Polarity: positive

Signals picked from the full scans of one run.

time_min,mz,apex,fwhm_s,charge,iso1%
18.05,637.587,2.4e1,5,-,-
18.06,402.750,7.3e1,3,-,-
18.06,399.747,6.0e1,7,-,-
18.06,285.890,5.4e1,8,-,-
18.06,600.620,4.2e1,7,-,-
18.06,708.527,3.3e1,5,-,-
18.06,645.582,3.2e1,4,-,-
18.06,692.550,3.0e1,6,-,-
18.06,720.523,2.8e1,8,-,-
18.07,406.756,4.1e1,6,-,-
18.07,516.672,3.6e1,13,-,-
18.07,596.616,3.6e1,5,-,-
18.07,509.690,3.5e1,7,-,-
18.07,145.926,3.0e1,5,-,-
18.07,639.566,2.5e1,8,-,-
18.08,301.851,5.8e1,3,-,-
18.08,444.762,5.0e1,5,-,-
18.08,398.750,4.8e1,7,-,-
18.08,547.639,4.3e1,3,-,-
18.08,270.864,3.4e1,6,-,-
18.08,318.793,3.1e1,8,-,-
18.08,667.545,2.6e1,4,-,-
18.08,709.533,2.6e1,6,-,-
18.08,662.560,2.5e1,3,-,-
18.08,420.780,2.5e1,7,-,-
18.09,668.557,3.4e1,9,-,-
18.09,577.626,3.0e1,3,-,-
18.09,664.569,2.9e1,4,-,-
18.09,624.589,2.8e1,6,-,-
18.09,671.567,2.6e1,5,-,-
18.09,741.507,2.4e1,4,-,-
18.10,407.749,6.1e1,5,-,-
18.10,404.750,5.7e1,3,-,-
18.10,306.887,5.1e1,4,-,-
18.10,446.755,5.0e1,12,-,-
18.10,499.674,4.3e1,7,-,-
18.10,154.998,4.2e1,4,-,-
18.10,400.744,4.1e1,3,-,-
18.10,345.807,3.3e1,7,-,-
18.10,661.577,3.2e1,2,-,-
18.10,517.668,2.7e1,7,-,-
18.10,803.436,2.6e1,4,-,-
18.10,830.446,2.3e1,4,-,-
18.10,297.872,7.2e1,15,-,-
18.10,341.810,4.4e1,3,-,-
18.10,551.641,2.7e1,3,-,-
18.10,617.589,2.7e1,7,-,-
18.11,405.746,7.3e1,13,-,-
18.11,386.839,7.2e1,6,-,-
18.11,149.933,6.8e1,20,-,-
18.11,377.837,4.2e1,3,-,-
18.11,545.639,4.2e1,4,-,-
18.11,547.649,3.9e1,7,-,-
18.11,503.687,3.4e1,4,-,-
18.11,438.758,3.2e1,3,-,-
18.11,519.681,2.9e1,6,-,-
18.11,625.598,2.4e1,3,-,-
18.11,347.809,2.4e1,6,-,-
18.11,655.570,2.3e1,4,-,-
18.11,539.656,2.3e1,4,-,-
18.12,261.855,1.0e2,18,-,-
18.12,442.754,5.1e1,8,-,-
18.12,546.646,4.5e1,4,-,-
18.12,564.639,3.5e1,5,-,-
18.12,520.676,3.4e1,5,-,-
18.12,643.574,3.0e1,6,-,-
18.12,693.532,2.5e1,8,-,-
18.12,618.594,2.5e1,3,-,-
18.13,399.739,5.7e1,3,-,-
18.13,156.966,4.7e1,10,-,-
18.13,447.769,4.4e1,7,-,-
18.13,550.646,3.5e1,10,-,-
18.13,638.583,2.8e1,5,-,-
18.13,578.626,2.7e1,7,-,-
18.13,712.529,2.7e1,5,-,-
18.13,828.461,2.6e1,6,-,-
18.13,118.945,2.3e1,8,-,-
18.14,383.834,9.1e1,5,-,-
18.14,401.745,6.7e1,7,-,-
18.14,303.863,5.9e1,4,-,-
18.14,131.976,5.6e1,10,-,-
18.14,133.928,3.7e1,13,-,-
18.14,477.689,3.4e1,11,-,-
18.14,565.630,3.1e1,5,-,-
18.14,436.752,2.7e1,6,-,-
18.14,607.604,2.4e1,6,-,-
18.15,301.855,5.2e1,12,-,-
18.15,248.862,4.7e1,2,-,-
18.15,543.651,3.3e1,3,-,-
18.15,661.565,2.8e1,3,-,-
18.15,621.609,2.4e1,5,-,-
18.15,590.625,2.4e1,4,-,-
18.15,568.639,2.3e1,3,-,-
18.16,572.640,2.9e1,6,-,-
18.16,552.634,2.4e1,4,-,-
18.16,260.887,2.3e1,5,-,-
18.16,670.554,2.8e1,6,-,-
18.16,682.554,2.8e1,3,-,-
18.16,523.672,2.6e1,6,-,-
18.17,300.871,1.0e2,4,-,-
18.17,145.926,4.5e1,3,-,-
18.17,144.976,3.6e1,5,-,-
18.17,172.956,3.1e1,11,-,-
18.17,573.626,2.6e1,6,-,-
18.18,289.884,5.2e1,9,-,-
18.18,488.732,5.2e1,7,-,-
18.18,447.754,4.1e1,5,-,-
18.18,478.691,3.6e1,6,-,-
18.18,549.658,3.1e1,7,-,-
18.18,637.580,2.5e1,6,-,-
18.19,408.776,6.6e1,10,-,-
18.19,487.738,6.0e1,15,-,-
18.19,303.868,5.1e1,2,-,-
18.19,299.869,4.9e1,6,-,-
18.19,545.639,4.3e1,7,-,-
18.20,399.744,5.6e1,21,-,-
18.20,544.647,4.5e1,4,-,-
18.20,336.810,2.8e1,8,-,-
18.21,385.837,8.8e1,15,-,-
18.21,388.839,6.3e1,13,-,-
18.21,340.812,4.2e1,10,-,-
18.21,185.984,3.4e1,15,-,-
18.21,281.051,2.3e1,4,-,-
18.21,460.727,2.3e1,3,-,-
18.21,381.836,8.3e1,22,-,-
18.21,363.792,4.4e1,8,-,-
18.21,448.755,3.3e1,5,-,-
18.21,602.631,2.8e1,9,-,-
18.22,155.968,2.6e1,9,-,-
18.22,642.578,2.5e1,4,-,-
18.22,482.747,2.3e1,6,-,-
18.23,386.839,9.2e1,3,-,-
18.23,155.002,3.2e1,5,-,-
18.24,401.747,7.3e1,9,-,-
18.24,632.610,2.5e1,5,-,-
18.25,248.862,4.6e1,8,-,-
18.25,404.748,4.4e1,4,-,-
18.25,596.627,3.4e1,6,-,-
18.25,357.823,2.6e1,5,-,-
18.25,396.747,2.4e1,3,-,-
18.26,387.840,3.2e1,7,-,-
18.26,340.806,2.9e1,4,-,-
18.27,140.953,8.7e1,30,-,-
18.27,341.809,7.1e1,18,-,-
18.27,488.740,5.8e1,5,-,-
18.27,489.743,5.6e1,7,-,-
18.27,342.808,4.7e1,9,-,-
18.27,441.764,3.4e1,6,-,-
18.27,547.635,3.0e1,5,-,-
18.27,281.852,2.9e1,7,-,-
18.27,444.754,3.9e1,7,-,-
18.27,440.765,3.1e1,3,-,-
18.28,156.970,4.8e1,7,-,-
18.28,343.892,3.5e1,17,-,-
18.28,161.967,2.5e1,5,-,-
18.28,108.962,2.3e1,7,-,-
18.29,378.836,7.1e1,23,-,-
18.29,345.813,4.9e1,7,-,-
18.29,343.810,4.8e1,17,-,-
18.29,605.636,3.6e1,6,-,-
18.30,490.749,5.3e1,6,-,-
18.30,403.751,5.1e1,6,-,-
18.30,338.816,3.1e1,4,-,-
18.30,551.650,2.7e1,7,-,-
18.31,344.814,4.8e1,12,-,-
18.31,337.818,3.0e1,7,-,-
18.32,547.646,4.1e1,3,-,-
18.32,177.054,3.2e1,21,-,-
18.32,161.972,2.5e1,4,-,-
18.32,528.647,2.4e1,7,-,-
18.33,601.638,3.0e1,5,-,-
18.34,250.854,2.5e1,4,-,-
18.34,543.656,2.3e1,4,-,-
18.35,118.943,3.2e1,9,-,-
18.35,361.821,2.3e1,6,-,-
18.36,154.965,1.0e2,5,-,-
18.36,263.863,5.6e1,5,-,-
18.36,485.744,5.4e1,4,-,-
18.37,488.733,5.2e1,6,-,-
18.37,340.811,4.3e1,23,-,-
18.37,299.869,3.6e1,7,-,-
18.37,478.690,2.8e1,6,-,-
18.37,333.819,2.6e1,3,-,-
18.37,603.636,2.5e1,4,-,-
18.37,146.951,2.3e1,9,-,-
18.37,480.675,2.2e1,5,-,-
18.38,298.861,6.0e1,10,-,-
18.38,345.809,3.9e1,4,-,-
18.38,542.659,2.5e1,5,-,-
18.38,385.838,9.1e1,6,-,-
18.39,302.863,6.5e1,6,-,-
18.39,297.076,3.6e1,6,-,-
18.39,689.549,2.4e1,14,-,-
18.40,487.741,7.4e1,11,-,-
18.40,147.934,7.4e1,6,-,-
18.40,377.838,6.7e1,30,-,-
18.40,388.838,6.0e1,13,-,-
18.40,223.987,3.2e1,5,-,-
18.41,492.733,3.5e1,5,-,-
18.41,541.644,2.7e1,9,-,-
